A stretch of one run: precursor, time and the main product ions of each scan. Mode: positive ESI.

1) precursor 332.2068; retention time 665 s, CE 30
61.9486:74 155.8488:71 169.0865:100 231.9906:74

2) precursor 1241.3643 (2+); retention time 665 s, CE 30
184.0732:100 518.3562:29 524.3126:20 525.3178:19 659.5099:24 660.4973:15 784.5062:16 842.5716:25 843.5723:23 1433.7163:17

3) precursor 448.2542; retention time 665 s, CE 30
52.0680:43 76.9436:47 85.9471:41 88.1120:100 291.9406:47 294.9192:46 414.0540:53

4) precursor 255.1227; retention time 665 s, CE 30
60.4315:98 85.9749:89 103.7310:96 112.6530:100 202.0322:100

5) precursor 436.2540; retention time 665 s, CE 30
61.9031:72 63.3706:100 74.7396:68 74.8702:70 120.4865:88 149.0241:82

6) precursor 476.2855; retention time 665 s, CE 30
66.9131:95 131.1008:100 136.8970:88 272.7352:95 327.3020:94

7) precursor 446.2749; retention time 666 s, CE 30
52.7093:86 64.0192:88 67.5046:100 75.2879:85 90.7030:77 305.1214:100

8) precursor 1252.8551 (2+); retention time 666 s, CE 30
184.0730:15 524.3135:10 637.5180:11 659.5020:100 660.5063:32 783.4941:56 784.4951:22 842.5615:67 843.5693:35 1536.0402:10

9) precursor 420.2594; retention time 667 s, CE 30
60.8589:84 177.4743:86 179.4396:96 196.4609:95 204.6904:100

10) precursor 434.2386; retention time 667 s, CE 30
71.7405:86 72.6438:90 130.5866:97 182.9960:91 320.9185:100

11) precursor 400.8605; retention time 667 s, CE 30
130.8680:90 240.2509:78 286.2866:87 371.0741:100 385.9459:78

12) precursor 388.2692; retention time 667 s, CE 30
88.1121:100 181.0119:64 201.0885:77 337.0419:66 370.1711:69

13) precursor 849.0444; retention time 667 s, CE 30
180.2051:25 224.8743:24 273.9681:30 518.3624:62 524.3130:100 525.3185:35

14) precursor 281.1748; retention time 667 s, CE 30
68.0624:99 117.9362:99 129.8958:90 147.1161:96 221.0423:100

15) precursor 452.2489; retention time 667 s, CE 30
94.9828:88 117.9963:79 133.0850:85 192.1971:81 281.2710:78 293.3360:100 353.8117:84 364.3723:89 370.0046:88 374.3835:84

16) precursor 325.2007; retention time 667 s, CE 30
122.4355:100 145.0893:92 162.7701:95 303.4619:89

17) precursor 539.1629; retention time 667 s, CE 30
149.0454:44 300.0610:74 301.0602:100 462.9560:51

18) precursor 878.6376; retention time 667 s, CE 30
184.0733:100 820.5851:7

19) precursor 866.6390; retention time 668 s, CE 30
184.0735:100 199.9687:8 251.8438:8 487.0720:8 526.3267:7 834.2910:7

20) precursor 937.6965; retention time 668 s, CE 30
184.0731:100 292.3369:4 300.0129:9 301.0139:7 518.3629:7 524.3076:7 743.2203:4 820.5866:11

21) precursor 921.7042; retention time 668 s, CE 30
113.2597:37 131.4796:33 184.0740:100 237.7934:33 394.4565:33

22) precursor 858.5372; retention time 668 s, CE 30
162.9562:85 319.4484:21 799.4738:100 858.5459:30

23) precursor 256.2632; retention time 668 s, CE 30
55.0924:19 93.1087:22 140.6408:22 256.2626:100

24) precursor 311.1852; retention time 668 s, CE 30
61.8200:93 113.5125:93 252.1014:100

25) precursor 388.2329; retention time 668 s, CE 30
53.0904:36 66.3931:37 88.1120:100 106.5970:44 129.8676:39 167.9355:38 347.5405:38

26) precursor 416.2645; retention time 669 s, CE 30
51.5230:43 73.9548:46 88.1119:100 152.3610:42 221.4410:48

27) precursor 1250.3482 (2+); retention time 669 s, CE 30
224.9127:94 423.6826:67 1700.7046:100

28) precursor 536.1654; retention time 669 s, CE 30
91.0572:8 149.0446:17 167.0552:28 223.0633:7 239.0947:8 281.0506:19 299.0615:100 344.9761:17 359.0283:15 415.0365:27

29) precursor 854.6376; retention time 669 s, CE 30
184.0732:100 796.5883:7

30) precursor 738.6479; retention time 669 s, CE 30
104.1072:3 184.0732:100

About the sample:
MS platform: Thermo Orbitrap ID-X Tribrid
Method: positive mode lipidomics, C18
Run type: pooled QC
Run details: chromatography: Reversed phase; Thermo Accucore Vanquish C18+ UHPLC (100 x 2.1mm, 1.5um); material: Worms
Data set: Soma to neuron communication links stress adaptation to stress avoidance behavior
